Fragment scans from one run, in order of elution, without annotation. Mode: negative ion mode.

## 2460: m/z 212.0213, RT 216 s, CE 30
148.112 = 100
146.096 = 45
141.000 = 33
92.049 = 30
136.042 = 26
156.011 = 22

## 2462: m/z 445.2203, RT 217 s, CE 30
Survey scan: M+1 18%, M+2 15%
331.267 = 100
313.258 = 88
203.212 = 64
93.097 = 47

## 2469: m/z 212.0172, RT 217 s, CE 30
148.112 = 100
146.096 = 44
141.000 = 32
92.049 = 29
136.042 = 20
156.011 = 20
134.026 = 5

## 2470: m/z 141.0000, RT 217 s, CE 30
71.665 = 100
124.881 = 98
90.050 = 94
114.207 = 88

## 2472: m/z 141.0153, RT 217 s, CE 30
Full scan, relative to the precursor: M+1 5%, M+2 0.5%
127.861 = 100
88.093 = 93
76.094 = 89
93.035 = 85
72.966 = 79
112.149 = 76
104.868 = 75
106.977 = 70
86.090 = 67
89.940 = 65
135.130 = 63

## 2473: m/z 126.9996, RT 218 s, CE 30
116.221 = 100
96.945 = 81

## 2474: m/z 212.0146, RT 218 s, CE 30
148.112 = 100
146.096 = 50
92.049 = 31
141.000 = 30
136.042 = 24
156.011 = 19
212.011 = 6
134.027 = 6

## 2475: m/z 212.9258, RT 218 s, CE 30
149.115 = 100
147.099 = 54
142.003 = 19
93.052 = 19
141.000 = 17
92.049 = 16
157.014 = 15
136.042 = 14
156.011 = 11
137.046 = 10
148.112 = 7

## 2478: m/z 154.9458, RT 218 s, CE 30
154.946 = 100
72.992 = 2

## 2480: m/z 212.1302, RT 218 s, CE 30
148.112 = 100
146.096 = 47
141.000 = 33
92.049 = 27
156.011 = 22
136.042 = 21
134.027 = 5

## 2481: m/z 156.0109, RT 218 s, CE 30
156.011 = 100
92.049 = 48

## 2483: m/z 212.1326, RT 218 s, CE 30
148.112 = 100
146.096 = 51
92.049 = 34
141.000 = 33
136.042 = 24
156.011 = 23
134.026 = 6

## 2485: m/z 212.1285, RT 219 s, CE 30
148.112 = 100
146.096 = 49
92.049 = 34
141.000 = 33
156.011 = 24
136.042 = 22
134.026 = 6

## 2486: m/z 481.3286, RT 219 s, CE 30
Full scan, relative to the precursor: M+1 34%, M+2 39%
391.236 = 100
374.387 = 56
405.793 = 54
104.194 = 44
118.513 = 40

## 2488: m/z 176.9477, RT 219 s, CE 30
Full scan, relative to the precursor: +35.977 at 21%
156.941 = 100
176.948 = 16
158.937 = 11
94.979 = 8

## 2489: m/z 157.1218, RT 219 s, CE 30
157.122 = 100
113.925 = 77
98.938 = 15
93.052 = 7
75.007 = 6
96.975 = 4

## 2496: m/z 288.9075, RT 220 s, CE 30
232.923 = 100
234.920 = 73
214.913 = 6

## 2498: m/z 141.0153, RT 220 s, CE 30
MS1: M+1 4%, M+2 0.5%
121.338 = 100
123.206 = 77
90.298 = 71

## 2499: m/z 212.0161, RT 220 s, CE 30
148.112 = 100
146.096 = 41
141.000 = 30
92.049 = 26
156.011 = 23
136.042 = 20
134.027 = 5

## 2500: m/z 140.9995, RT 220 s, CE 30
102.299 = 100
88.720 = 91
84.892 = 83
85.431 = 79

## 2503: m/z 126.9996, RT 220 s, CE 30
81.394 = 100
89.442 = 93

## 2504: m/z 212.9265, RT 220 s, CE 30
149.115 = 100
147.099 = 51
142.003 = 21
93.052 = 18
141.000 = 17
92.049 = 15
136.042 = 14
157.014 = 12
137.045 = 9
148.111 = 8
156.011 = 7

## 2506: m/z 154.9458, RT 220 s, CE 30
154.946 = 100
72.991 = 2
125.831 = 1

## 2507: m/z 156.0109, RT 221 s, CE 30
156.011 = 100
92.049 = 47
79.979 = 5
78.972 = 3

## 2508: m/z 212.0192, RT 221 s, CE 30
148.112 = 100
146.096 = 50
141.000 = 33
92.049 = 33
136.042 = 26
156.011 = 25
134.027 = 5

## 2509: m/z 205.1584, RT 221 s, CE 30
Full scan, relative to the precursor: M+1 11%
205.158 = 100
194.926 = 1
123.837 = 1
112.115 = 1

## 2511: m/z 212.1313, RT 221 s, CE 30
148.112 = 100
146.096 = 45
141.000 = 32
92.049 = 28
156.011 = 22
136.042 = 21
134.027 = 5

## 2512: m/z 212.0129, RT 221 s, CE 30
148.112 = 100
146.096 = 47
92.049 = 32
141.000 = 31
136.042 = 22
156.011 = 21
134.026 = 5

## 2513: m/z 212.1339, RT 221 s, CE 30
148.112 = 100
146.096 = 46
141.000 = 33
92.049 = 31
136.042 = 23
156.011 = 21
212.137 = 6
134.027 = 5

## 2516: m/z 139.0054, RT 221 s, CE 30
96.958 = 100
139.005 = 24
79.075 = 5
129.745 = 5

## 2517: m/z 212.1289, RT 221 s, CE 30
148.112 = 100
146.096 = 49
92.049 = 33
141.000 = 32
136.042 = 24
156.011 = 23
134.027 = 5

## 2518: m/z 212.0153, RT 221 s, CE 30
148.112 = 100
146.096 = 49
141.000 = 35
92.049 = 33
136.042 = 28
156.011 = 21
134.026 = 6

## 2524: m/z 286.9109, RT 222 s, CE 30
232.924 = 100
197.258 = 9
214.913 = 6

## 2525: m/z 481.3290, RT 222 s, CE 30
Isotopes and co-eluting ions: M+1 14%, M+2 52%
391.231 = 100
302.263 = 48
304.197 = 48
230.000 = 48
134.035 = 37

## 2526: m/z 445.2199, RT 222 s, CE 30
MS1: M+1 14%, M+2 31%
331.266 = 100
203.217 = 31
190.051 = 30
236.998 = 26
117.962 = 26
103.903 = 25

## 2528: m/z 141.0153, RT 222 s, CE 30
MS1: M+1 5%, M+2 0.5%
107.776 = 100
95.181 = 94
86.518 = 91
80.940 = 89

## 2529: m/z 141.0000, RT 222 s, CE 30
79.958 = 100
117.791 = 92

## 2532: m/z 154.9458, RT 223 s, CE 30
154.946 = 100
72.991 = 4

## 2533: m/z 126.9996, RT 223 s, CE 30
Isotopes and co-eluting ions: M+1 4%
98.794 = 100
79.826 = 89
118.802 = 89
102.296 = 83
76.926 = 81
104.445 = 76

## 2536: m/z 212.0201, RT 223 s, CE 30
148.112 = 100
146.096 = 60
141.000 = 34
92.049 = 32
156.011 = 23
136.042 = 20
134.027 = 6

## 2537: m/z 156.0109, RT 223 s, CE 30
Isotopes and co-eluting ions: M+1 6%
156.011 = 100
92.049 = 48
79.979 = 4
78.972 = 3

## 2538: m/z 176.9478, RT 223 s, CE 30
156.941 = 100
176.948 = 20
158.937 = 9
94.979 = 8

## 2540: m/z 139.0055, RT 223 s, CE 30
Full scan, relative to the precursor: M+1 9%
96.959 = 100
139.005 = 32
108.907 = 4
72.046 = 4

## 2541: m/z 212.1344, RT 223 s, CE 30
148.112 = 100
146.096 = 45
92.049 = 30
141.000 = 28
136.042 = 23
156.011 = 21
212.137 = 5

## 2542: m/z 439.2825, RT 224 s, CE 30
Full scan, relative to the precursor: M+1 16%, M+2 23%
175.953 = 100
315.204 = 97
404.949 = 86
314.676 = 84
75.969 = 83
95.907 = 82

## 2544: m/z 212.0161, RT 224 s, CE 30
148.112 = 100
146.096 = 48
92.049 = 31
141.000 = 30
136.042 = 20
156.011 = 17

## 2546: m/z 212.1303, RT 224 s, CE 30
148.112 = 100
146.096 = 52
141.000 = 35
92.049 = 33
136.042 = 24
156.011 = 23
134.026 = 7

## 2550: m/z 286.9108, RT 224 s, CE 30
232.924 = 100
214.914 = 6

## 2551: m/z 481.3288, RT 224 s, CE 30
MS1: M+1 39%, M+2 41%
391.233 = 100
203.205 = 50
337.194 = 50

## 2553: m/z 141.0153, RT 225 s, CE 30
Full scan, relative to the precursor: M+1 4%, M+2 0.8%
85.896 = 100
116.130 = 90
99.063 = 85
81.047 = 77
132.168 = 75
91.960 = 71

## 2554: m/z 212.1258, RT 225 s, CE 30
148.112 = 100
146.096 = 48
141.000 = 37
92.049 = 33
136.042 = 27
156.011 = 22
134.026 = 7

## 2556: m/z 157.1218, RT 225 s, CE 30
157.122 = 100
113.925 = 77
98.938 = 21
93.052 = 12
126.120 = 3

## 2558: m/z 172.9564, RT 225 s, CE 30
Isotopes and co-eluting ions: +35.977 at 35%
154.946 = 100
172.956 = 20

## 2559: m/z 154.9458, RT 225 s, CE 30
154.946 = 100
72.991 = 4
109.063 = 1

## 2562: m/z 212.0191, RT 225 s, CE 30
148.111 = 100
146.096 = 48
141.000 = 33
92.049 = 30
136.042 = 22
156.011 = 20
134.026 = 6

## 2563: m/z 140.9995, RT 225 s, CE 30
114.702 = 100
77.819 = 94
139.264 = 89
111.837 = 82

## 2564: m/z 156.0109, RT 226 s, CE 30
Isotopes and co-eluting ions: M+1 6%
156.011 = 100
92.049 = 45
78.972 = 2

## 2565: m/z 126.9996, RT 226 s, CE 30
75.256 = 100
124.650 = 98
98.246 = 92

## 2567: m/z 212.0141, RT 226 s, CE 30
148.112 = 100
146.096 = 50
141.000 = 33
92.049 = 31
156.011 = 22
136.042 = 21
134.026 = 5

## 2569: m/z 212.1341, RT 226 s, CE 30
148.112 = 100
146.096 = 48
141.000 = 35
92.049 = 31
136.042 = 26
156.011 = 23
212.136 = 8
134.026 = 7

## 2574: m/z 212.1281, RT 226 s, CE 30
148.112 = 100
146.096 = 49
141.000 = 33
92.049 = 32
136.042 = 25
156.011 = 20
134.026 = 6

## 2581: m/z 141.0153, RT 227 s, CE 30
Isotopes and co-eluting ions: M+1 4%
84.471 = 100
114.195 = 90
130.498 = 83
130.044 = 77

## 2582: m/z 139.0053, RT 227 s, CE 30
96.958 = 100
139.006 = 39
131.397 = 7
78.647 = 6
94.825 = 6

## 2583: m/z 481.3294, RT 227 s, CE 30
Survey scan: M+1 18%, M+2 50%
391.233 = 100
211.277 = 69
302.969 = 68
149.202 = 62
130.549 = 58
82.304 = 54

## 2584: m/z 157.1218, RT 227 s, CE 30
157.122 = 100
113.925 = 79
98.938 = 19
93.052 = 8
75.007 = 5
96.975 = 4

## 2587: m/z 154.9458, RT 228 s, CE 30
154.946 = 100
72.991 = 4
74.966 = 1

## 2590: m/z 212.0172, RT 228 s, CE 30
148.112 = 100
146.096 = 49
141.000 = 31
92.049 = 30
156.011 = 24
136.042 = 23
134.027 = 5

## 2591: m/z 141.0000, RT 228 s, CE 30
125.101 = 100
70.071 = 88
83.891 = 87
132.055 = 79
112.077 = 79
100.106 = 79
129.033 = 79
81.877 = 78
77.109 = 78
72.094 = 77
126.161 = 77
122.968 = 75
74.911 = 68

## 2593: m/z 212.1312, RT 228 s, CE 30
148.112 = 100
146.096 = 52
141.000 = 36
92.049 = 32
136.042 = 25
156.011 = 24
134.027 = 6

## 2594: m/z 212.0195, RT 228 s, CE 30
148.112 = 100
146.096 = 52
92.049 = 34
141.000 = 34
136.042 = 27
156.011 = 26

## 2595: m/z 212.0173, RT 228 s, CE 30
148.112 = 100
146.096 = 51
141.000 = 34
92.049 = 29
156.011 = 24
136.042 = 22
134.027 = 5

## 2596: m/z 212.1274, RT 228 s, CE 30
148.112 = 100
146.096 = 51
141.000 = 35
92.049 = 32
136.042 = 24
156.011 = 24
134.026 = 5

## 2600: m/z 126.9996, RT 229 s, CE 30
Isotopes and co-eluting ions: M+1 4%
108.689 = 100
86.080 = 97
121.990 = 90

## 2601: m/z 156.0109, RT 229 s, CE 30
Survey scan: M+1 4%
156.011 = 100
92.049 = 45

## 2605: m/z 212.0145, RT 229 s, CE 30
148.112 = 100
146.096 = 48
141.000 = 35
92.049 = 33
156.011 = 25
136.042 = 21
134.026 = 5

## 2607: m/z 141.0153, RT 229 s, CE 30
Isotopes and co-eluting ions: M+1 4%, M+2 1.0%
99.200 = 100
82.784 = 89
92.364 = 85

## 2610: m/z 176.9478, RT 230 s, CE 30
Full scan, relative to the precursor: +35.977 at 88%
156.941 = 100
176.947 = 19
94.979 = 12
158.938 = 8

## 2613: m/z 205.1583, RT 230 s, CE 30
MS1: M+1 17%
205.158 = 100
193.815 = 1
74.882 = 1

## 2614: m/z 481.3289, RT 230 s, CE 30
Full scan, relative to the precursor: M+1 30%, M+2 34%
391.235 = 100
304.205 = 54
100.018 = 52
158.167 = 50

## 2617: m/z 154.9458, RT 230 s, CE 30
154.946 = 100
72.991 = 4
84.975 = 1

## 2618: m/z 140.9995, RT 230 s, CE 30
116.976 = 100
96.876 = 99
93.940 = 92
122.119 = 91
110.053 = 90
138.972 = 88
124.061 = 87
93.041 = 82
102.124 = 79
87.894 = 78
115.898 = 78

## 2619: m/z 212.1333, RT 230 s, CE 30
148.111 = 100
146.096 = 49
141.000 = 32
92.049 = 31
156.011 = 23
136.042 = 22
134.026 = 5

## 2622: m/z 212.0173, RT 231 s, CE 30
148.112 = 100
146.096 = 50
141.000 = 34
92.049 = 31
136.042 = 25
156.011 = 24
134.027 = 6

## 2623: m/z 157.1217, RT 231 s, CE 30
157.122 = 100
113.925 = 68
98.938 = 12
75.007 = 10
96.975 = 6
93.052 = 5

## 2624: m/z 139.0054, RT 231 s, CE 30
96.959 = 100
139.005 = 24
114.481 = 7
102.724 = 7

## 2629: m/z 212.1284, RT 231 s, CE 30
148.112 = 100
146.096 = 50
141.000 = 36
92.049 = 36
136.042 = 25
156.011 = 22
134.026 = 7

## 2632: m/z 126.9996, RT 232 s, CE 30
105.340 = 100
100.353 = 95
117.890 = 92

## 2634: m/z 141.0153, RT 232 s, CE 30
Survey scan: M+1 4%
91.141 = 100
141.018 = 95
92.978 = 88
121.211 = 81

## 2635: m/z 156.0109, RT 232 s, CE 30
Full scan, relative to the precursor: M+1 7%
156.011 = 100
92.049 = 48
79.979 = 4
78.972 = 2

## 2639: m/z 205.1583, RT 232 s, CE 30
205.159 = 100
138.970 = 2
182.969 = 1

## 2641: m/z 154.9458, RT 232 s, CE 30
154.946 = 100
72.991 = 2
138.962 = 1

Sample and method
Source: Homo sapiens
Mass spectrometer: Thermo Q Exactive Plus Orbitrap
Material: jejunum lumen supernatant
Time: time point 3
Method: CSH, negative mode
Sample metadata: factor: Time point 3
Title: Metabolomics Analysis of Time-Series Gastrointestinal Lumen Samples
